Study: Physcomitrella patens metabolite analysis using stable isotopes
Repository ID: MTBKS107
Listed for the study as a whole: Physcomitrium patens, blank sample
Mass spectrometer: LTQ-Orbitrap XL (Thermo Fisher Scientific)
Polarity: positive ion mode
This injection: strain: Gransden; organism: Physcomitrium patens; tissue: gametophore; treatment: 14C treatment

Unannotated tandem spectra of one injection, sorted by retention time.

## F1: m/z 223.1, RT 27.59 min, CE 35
m/z (Th) & I [%] \\
183.4 & 2 \\
184.1 & 4 \\
207.1 & 3 \\
209.0 & 100 \\
210.3 & 1 \\
211.1 & 10 \\

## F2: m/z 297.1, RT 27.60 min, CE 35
m/z (Th) & I [%] \\
252.2 & 1 \\
255.9 & 2 \\
279.2 & 5 \\
281.1 & 100 \\

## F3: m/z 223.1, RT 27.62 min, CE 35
m/z (Th) & I [%] \\
183.0 & 3 \\
207.1 & 100 \\
208.1 & 18 \\
209.1 & 9 \\
210.0 & 2 \\

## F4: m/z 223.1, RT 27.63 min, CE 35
m/z (Th) & I [%] \\
182.9 & 13 \\
207.2 & 10 \\
208.1 & 100 \\
209.2 & 1 \\
210.0 & 9 \\

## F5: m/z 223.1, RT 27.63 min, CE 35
m/z (Th) & I [%] \\
183.2 & 2 \\
184.1 & 4 \\
207.1 & 3 \\
209.1 & 100 \\
210.4 & 1 \\
211.1 & 10 \\

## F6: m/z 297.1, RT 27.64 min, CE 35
m/z (Th) & I [%] \\
251.1 & 2 \\
252.2 & 1 \\
255.9 & 2 \\
279.3 & 7 \\
281.1 & 100 \\

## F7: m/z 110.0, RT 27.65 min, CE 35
m/z (Th) & I [%] \\
87.6 & 1 \\
89.6 & 100 \\
98.5 & 24 \\

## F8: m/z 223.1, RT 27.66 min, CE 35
m/z (Th) & I [%] \\
183.1 & 2 \\
207.1 & 100 \\
208.1 & 20 \\
209.1 & 10 \\
210.1 & 2 \\

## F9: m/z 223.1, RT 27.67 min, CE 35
m/z (Th) & I [%] \\
183.0 & 13 \\
200.9 & 1 \\
206.5 & 1 \\
207.4 & 14 \\
208.1 & 100 \\
209.1 & 1 \\
210.1 & 10 \\

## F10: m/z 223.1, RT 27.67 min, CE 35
m/z (Th) & I [%] \\
183.2 & 1 \\
184.0 & 4 \\
207.2 & 2 \\
209.0 & 100 \\
210.2 & 1 \\
211.1 & 9 \\

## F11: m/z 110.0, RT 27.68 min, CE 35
m/z (Th) & I [%] \\
87.5 & 1 \\
89.6 & 100 \\
98.4 & 25 \\
110.0 & 1 \\

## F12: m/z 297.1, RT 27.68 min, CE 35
m/z (Th) & I [%] \\
251.2 & 3 \\
252.3 & 2 \\
256.0 & 1 \\
279.2 & 7 \\
281.1 & 100 \\

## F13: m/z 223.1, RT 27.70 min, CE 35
m/z (Th) & I [%] \\
183.0 & 2 \\
207.1 & 100 \\
208.1 & 17 \\
209.1 & 10 \\
210.0 & 2 \\

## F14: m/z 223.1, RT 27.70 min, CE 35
m/z (Th) & I [%] \\
183.3 & 1 \\
184.0 & 3 \\
207.1 & 3 \\
209.1 & 100 \\
209.8 & 1 \\
211.1 & 9 \\

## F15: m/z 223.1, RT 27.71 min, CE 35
m/z (Th) & I [%] \\
183.0 & 13 \\
207.4 & 14 \\
208.1 & 100 \\
209.2 & 1 \\
210.1 & 10 \\

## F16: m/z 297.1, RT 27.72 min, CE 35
m/z (Th) & I [%] \\
251.2 & 7 \\
252.3 & 5 \\
256.0 & 2 \\
279.2 & 9 \\
281.1 & 100 \\

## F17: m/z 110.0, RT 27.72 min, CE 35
m/z (Th) & I [%] \\
89.6 & 100 \\
98.4 & 19 \\

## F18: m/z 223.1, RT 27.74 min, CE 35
m/z (Th) & I [%] \\
183.0 & 3 \\
207.1 & 100 \\
208.1 & 20 \\
209.1 & 12 \\
210.1 & 2 \\

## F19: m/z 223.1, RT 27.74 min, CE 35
m/z (Th) & I [%] \\
183.0 & 12 \\
207.0 & 7 \\
208.1 & 100 \\
209.6 & 3 \\
210.2 & 8 \\

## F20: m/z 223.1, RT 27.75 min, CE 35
m/z (Th) & I [%] \\
184.1 & 3 \\
207.1 & 3 \\
209.1 & 100 \\
211.1 & 11 \\

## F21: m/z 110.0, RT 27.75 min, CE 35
m/z (Th) & I [%] \\
87.6 & 1 \\
89.6 & 100 \\
98.4 & 22 \\

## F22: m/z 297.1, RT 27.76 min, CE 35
m/z (Th) & I [%] \\
251.3 & 5 \\
252.2 & 3 \\
255.9 & 2 \\
279.2 & 8 \\
281.1 & 100 \\

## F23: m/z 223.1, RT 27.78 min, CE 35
m/z (Th) & I [%] \\
182.9 & 3 \\
207.1 & 100 \\
208.1 & 20 \\
209.1 & 10 \\
210.0 & 2 \\

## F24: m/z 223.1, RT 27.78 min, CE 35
m/z (Th) & I [%] \\
183.0 & 12 \\
200.9 & 1 \\
207.4 & 11 \\
208.1 & 100 \\
209.2 & 2 \\
210.0 & 9 \\

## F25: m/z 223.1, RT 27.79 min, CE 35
m/z (Th) & I [%] \\
184.0 & 4 \\
207.1 & 2 \\
209.1 & 100 \\
210.4 & 1 \\
211.1 & 9 \\

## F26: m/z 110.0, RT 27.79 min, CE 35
m/z (Th) & I [%] \\
89.6 & 100 \\
98.4 & 24 \\
110.0 & 1 \\

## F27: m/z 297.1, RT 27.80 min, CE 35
m/z (Th) & I [%] \\
251.1 & 3 \\
252.3 & 2 \\
277.1 & 1 \\
279.3 & 6 \\
281.1 & 100 \\

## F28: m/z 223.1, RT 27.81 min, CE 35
m/z (Th) & I [%] \\
182.9 & 3 \\
207.1 & 100 \\
208.1 & 20 \\
209.1 & 11 \\
210.1 & 2 \\

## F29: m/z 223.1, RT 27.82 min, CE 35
m/z (Th) & I [%] \\
183.0 & 11 \\
206.6 & 1 \\
207.4 & 11 \\
208.1 & 100 \\
209.2 & 2 \\
210.1 & 10 \\

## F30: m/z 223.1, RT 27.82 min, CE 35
m/z (Th) & I [%] \\
183.1 & 1 \\
184.0 & 3 \\
207.2 & 3 \\
209.0 & 100 \\
210.9 & 10 \\

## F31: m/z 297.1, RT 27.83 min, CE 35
m/z (Th) & I [%] \\
251.2 & 2 \\
252.2 & 1 \\
255.8 & 2 \\
279.3 & 6 \\
281.1 & 100 \\

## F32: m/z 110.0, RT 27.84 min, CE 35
m/z (Th) & I [%] \\
89.6 & 100 \\
98.4 & 20 \\
110.0 & 1 \\

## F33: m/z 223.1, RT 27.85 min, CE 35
m/z (Th) & I [%] \\
183.0 & 3 \\
207.1 & 100 \\
208.1 & 19 \\
209.1 & 10 \\
210.1 & 2 \\

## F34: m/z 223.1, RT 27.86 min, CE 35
m/z (Th) & I [%] \\
182.9 & 12 \\
207.1 & 7 \\
208.0 & 100 \\
209.1 & 2 \\
210.1 & 9 \\

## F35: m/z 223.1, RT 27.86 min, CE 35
m/z (Th) & I [%] \\
183.3 & 1 \\
184.0 & 3 \\
207.1 & 3 \\
208.2 & 4 \\
209.1 & 100 \\
211.0 & 11 \\

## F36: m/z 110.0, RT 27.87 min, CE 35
m/z (Th) & I [%] \\
87.6 & 1 \\
89.6 & 100 \\
98.4 & 20 \\

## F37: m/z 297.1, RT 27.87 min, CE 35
m/z (Th) & I [%] \\
251.2 & 2 \\
252.2 & 1 \\
256.1 & 1 \\
279.2 & 4 \\
281.1 & 100 \\

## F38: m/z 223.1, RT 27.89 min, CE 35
m/z (Th) & I [%] \\
183.0 & 3 \\
207.1 & 100 \\
208.1 & 19 \\
209.1 & 9 \\
210.0 & 2 \\

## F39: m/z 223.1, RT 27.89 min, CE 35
m/z (Th) & I [%] \\
183.1 & 11 \\
201.0 & 1 \\
207.3 & 11 \\
208.1 & 100 \\
209.3 & 2 \\
210.1 & 11 \\

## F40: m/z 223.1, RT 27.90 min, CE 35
m/z (Th) & I [%] \\
184.0 & 4 \\
207.1 & 3 \\
209.1 & 100 \\
211.0 & 10 \\

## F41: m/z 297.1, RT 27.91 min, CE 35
m/z (Th) & I [%] \\
251.1 & 2 \\
256.0 & 2 \\
261.2 & 1 \\
279.2 & 5 \\
281.1 & 100 \\

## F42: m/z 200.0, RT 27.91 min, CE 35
m/z (Th) & I [%] \\
74.1 & 6 \\
100.1 & 2 \\
159.0 & 100 \\
176.9 & 4 \\
182.1 & 1 \\

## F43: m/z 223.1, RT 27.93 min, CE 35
m/z (Th) & I [%] \\
183.2 & 3 \\
207.0 & 100 \\
208.1 & 19 \\
209.1 & 10 \\
210.1 & 2 \\

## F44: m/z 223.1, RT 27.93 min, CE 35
m/z (Th) & I [%] \\
183.0 & 12 \\
207.4 & 10 \\
208.1 & 100 \\
209.1 & 1 \\
210.0 & 11 \\

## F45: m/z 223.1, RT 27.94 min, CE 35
m/z (Th) & I [%] \\
184.0 & 4 \\
207.1 & 2 \\
209.0 & 100 \\
211.1 & 9 \\

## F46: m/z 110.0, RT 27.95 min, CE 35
m/z (Th) & I [%] \\
87.6 & 1 \\
89.6 & 100 \\
98.4 & 23 \\
110.0 & 1 \\

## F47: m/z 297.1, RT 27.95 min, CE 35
m/z (Th) & I [%] \\
255.8 & 2 \\
269.1 & 1 \\
279.1 & 4 \\
281.1 & 100 \\

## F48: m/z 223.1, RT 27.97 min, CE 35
m/z (Th) & I [%] \\
183.0 & 2 \\
207.1 & 100 \\
208.1 & 19 \\
209.0 & 11 \\
210.1 & 2 \\

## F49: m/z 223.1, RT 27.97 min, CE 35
m/z (Th) & I [%] \\
183.0 & 11 \\
200.9 & 1 \\
207.1 & 7 \\
208.1 & 100 \\
209.1 & 1 \\
210.0 & 9 \\

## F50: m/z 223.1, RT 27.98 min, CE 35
m/z (Th) & I [%] \\
183.3 & 1 \\
184.0 & 4 \\
207.1 & 3 \\
209.1 & 100 \\
211.1 & 11 \\

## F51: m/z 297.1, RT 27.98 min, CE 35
m/z (Th) & I [%] \\
255.5 & 1 \\
279.3 & 5 \\
281.1 & 100 \\

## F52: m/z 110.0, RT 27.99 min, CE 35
m/z (Th) & I [%] \\
89.7 & 100 \\
98.4 & 19 \\

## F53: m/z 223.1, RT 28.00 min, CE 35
m/z (Th) & I [%] \\
183.1 & 2 \\
207.1 & 100 \\
208.1 & 20 \\
209.0 & 11 \\
210.1 & 2 \\

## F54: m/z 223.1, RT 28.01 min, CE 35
m/z (Th) & I [%] \\
183.0 & 12 \\
200.9 & 1 \\
207.2 & 10 \\
208.1 & 100 \\
209.2 & 2 \\
210.1 & 9 \\

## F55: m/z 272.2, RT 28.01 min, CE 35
m/z (Th) & I [%] \\
84.1 & 2 \\
99.0 & 2 \\
102.1 & 2 \\
127.0 & 9 \\
130.0 & 35 \\
148.1 & 100 \\
196.1 & 5 \\
227.9 & 1 \\
232.9 & 2 \\
256.0 & 16 \\
257.1 & 2 \\

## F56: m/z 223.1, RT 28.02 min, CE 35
m/z (Th) & I [%] \\
184.0 & 3 \\
207.1 & 3 \\
209.0 & 100 \\
210.9 & 12 \\

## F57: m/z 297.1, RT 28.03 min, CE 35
m/z (Th) & I [%] \\
251.3 & 1 \\
255.9 & 2 \\
279.1 & 6 \\
281.1 & 100 \\
287.5 & 1 \\

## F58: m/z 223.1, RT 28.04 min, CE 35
m/z (Th) & I [%] \\
183.1 & 3 \\
207.1 & 100 \\
208.2 & 18 \\
209.1 & 10 \\
210.1 & 2 \\

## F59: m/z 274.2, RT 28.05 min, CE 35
m/z (Th) & I [%] \\
84.1 & 2 \\
99.0 & 1 \\
102.1 & 2 \\
127.0 & 9 \\
130.1 & 28 \\
148.1 & 100 \\
196.1 & 3 \\
211.1 & 2 \\
256.0 & 11 \\
257.0 & 2 \\

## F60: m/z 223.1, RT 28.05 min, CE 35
m/z (Th) & I [%] \\
183.0 & 12 \\
207.2 & 9 \\
208.1 & 100 \\
209.1 & 1 \\
210.0 & 9 \\

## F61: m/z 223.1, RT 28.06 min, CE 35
m/z (Th) & I [%] \\
184.0 & 4 \\
207.1 & 3 \\
209.0 & 100 \\
211.1 & 9 \\

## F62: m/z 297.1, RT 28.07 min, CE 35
m/z (Th) & I [%] \\
256.0 & 1 \\
279.1 & 5 \\
281.1 & 100 \\

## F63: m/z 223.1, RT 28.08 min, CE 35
m/z (Th) & I [%] \\
183.1 & 3 \\
207.1 & 100 \\
208.2 & 20 \\
209.1 & 9 \\
210.1 & 2 \\

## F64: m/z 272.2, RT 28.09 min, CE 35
m/z (Th) & I [%] \\
84.1 & 2 \\
98.9 & 2 \\
102.1 & 2 \\
126.9 & 8 \\
130.2 & 30 \\
148.2 & 100 \\
196.2 & 6 \\
211.2 & 3 \\
229.1 & 3 \\
233.0 & 2 \\
256.1 & 19 \\
257.1 & 3 \\

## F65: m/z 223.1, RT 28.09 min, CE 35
m/z (Th) & I [%] \\
183.1 & 11 \\
208.1 & 100 \\
209.2 & 1 \\
210.1 & 8 \\

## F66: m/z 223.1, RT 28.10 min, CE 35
m/z (Th) & I [%] \\
182.9 & 1 \\
184.1 & 3 \\
207.1 & 3 \\
209.1 & 100 \\
210.2 & 1 \\
211.1 & 8 \\

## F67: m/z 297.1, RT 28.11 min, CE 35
m/z (Th) & I [%] \\
251.1 & 1 \\
255.9 & 1 \\
279.1 & 5 \\
281.1 & 100 \\

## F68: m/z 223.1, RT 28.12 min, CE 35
m/z (Th) & I [%] \\
183.0 & 3 \\
207.1 & 100 \\
208.1 & 19 \\
209.1 & 9 \\
210.1 & 2 \\

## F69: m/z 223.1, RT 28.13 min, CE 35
m/z (Th) & I [%] \\
183.0 & 13 \\
207.4 & 13 \\
208.1 & 100 \\
209.2 & 2 \\
210.0 & 10 \\

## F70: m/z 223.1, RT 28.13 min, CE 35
m/z (Th) & I [%] \\
183.1 & 1 \\
184.1 & 3 \\
207.1 & 3 \\
209.0 & 100 \\
210.4 & 1 \\
211.1 & 10 \\

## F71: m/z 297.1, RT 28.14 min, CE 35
m/z (Th) & I [%] \\
251.3 & 1 \\
256.0 & 2 \\
279.1 & 6 \\
281.1 & 100 \\

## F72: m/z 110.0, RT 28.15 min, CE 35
m/z (Th) & I [%] \\
89.7 & 100 \\
98.5 & 19 \\

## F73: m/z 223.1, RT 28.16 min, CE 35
m/z (Th) & I [%] \\
183.0 & 2 \\
207.1 & 100 \\
208.2 & 20 \\
209.0 & 9 \\
210.1 & 2 \\

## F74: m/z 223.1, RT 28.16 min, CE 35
m/z (Th) & I [%] \\
183.0 & 11 \\
207.2 & 8 \\
208.1 & 100 \\
209.2 & 2 \\
210.1 & 10 \\

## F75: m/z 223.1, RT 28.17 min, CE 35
m/z (Th) & I [%] \\
184.0 & 4 \\
207.2 & 3 \\
209.1 & 100 \\
211.0 & 11 \\

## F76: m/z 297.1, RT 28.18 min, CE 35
m/z (Th) & I [%] \\
256.1 & 1 \\
279.2 & 4 \\
281.1 & 100 \\

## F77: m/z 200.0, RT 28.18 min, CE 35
m/z (Th) & I [%] \\
74.1 & 6 \\
100.2 & 3 \\
159.0 & 100 \\
176.9 & 3 \\
183.2 & 1 \\

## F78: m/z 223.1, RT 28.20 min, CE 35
m/z (Th) & I [%] \\
183.0 & 2 \\
207.1 & 100 \\
208.1 & 19 \\
209.1 & 10 \\
210.0 & 2 \\

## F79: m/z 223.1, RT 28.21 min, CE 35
m/z (Th) & I [%] \\
183.0 & 11 \\
207.3 & 10 \\
208.1 & 100 \\
209.2 & 2 \\
210.0 & 10 \\

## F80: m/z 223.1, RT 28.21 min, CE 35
m/z (Th) & I [%] \\
184.1 & 4 \\
207.1 & 3 \\
208.2 & 3 \\
209.1 & 100 \\
211.1 & 9 \\

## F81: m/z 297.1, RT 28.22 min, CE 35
m/z (Th) & I [%] \\
251.2 & 1 \\
278.6 & 1 \\
279.3 & 5 \\
281.1 & 100 \\

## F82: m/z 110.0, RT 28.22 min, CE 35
m/z (Th) & I [%] \\
89.6 & 100 \\
98.4 & 19 \\

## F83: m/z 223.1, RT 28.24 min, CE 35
m/z (Th) & I [%] \\
183.0 & 3 \\
207.1 & 100 \\
208.1 & 19 \\
209.1 & 11 \\
210.1 & 2 \\

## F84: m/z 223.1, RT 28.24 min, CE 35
m/z (Th) & I [%] \\
183.0 & 12 \\
207.4 & 12 \\
208.1 & 100 \\
209.2 & 2 \\
210.0 & 9 \\

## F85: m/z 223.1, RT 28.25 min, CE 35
m/z (Th) & I [%] \\
183.0 & 1 \\
184.0 & 4 \\
207.1 & 3 \\
209.0 & 100 \\
211.1 & 8 \\

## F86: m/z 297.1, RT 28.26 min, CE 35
m/z (Th) & I [%] \\
256.0 & 1 \\
279.1 & 5 \\
281.0 & 100 \\

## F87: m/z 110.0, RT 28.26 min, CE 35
m/z (Th) & I [%] \\
87.6 & 1 \\
89.7 & 100 \\
98.5 & 22 \\

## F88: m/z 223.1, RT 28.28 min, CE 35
m/z (Th) & I [%] \\
183.0 & 2 \\
207.1 & 100 \\
208.1 & 20 \\
209.1 & 9 \\
210.1 & 2 \\

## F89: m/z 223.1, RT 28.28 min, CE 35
m/z (Th) & I [%] \\
183.0 & 11 \\
207.2 & 9 \\
208.1 & 100 \\
209.2 & 2 \\
210.1 & 10 \\

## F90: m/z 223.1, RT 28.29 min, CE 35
m/z (Th) & I [%] \\
183.2 & 1 \\
184.1 & 4 \\
207.1 & 2 \\
209.0 & 100 \\
211.1 & 9 \\

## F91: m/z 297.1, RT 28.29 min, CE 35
m/z (Th) & I [%] \\
251.2 & 1 \\
279.2 & 4 \\
281.1 & 100 \\
